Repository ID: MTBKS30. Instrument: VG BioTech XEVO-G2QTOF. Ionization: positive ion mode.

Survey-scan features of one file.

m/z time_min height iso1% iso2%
394.003 1.23 3.7e1 - -
393.975 1.28 1.1e2 - -
509.177 5.10 9.2e1 - -
108.905 10.96 5.9e1 - -
149.020 10.98 4.6e1 - -
142.121 11.64 8.6e1 - -
102.126 11.72 6.9e1 - -
101.071 12.00 4.5e1 - -
102.131 12.03 3.7e1 - -
102.127 12.29 5.8e1 - -
97.968 13.08 7.7e1 - -
97.969 13.29 1.1e2 - -
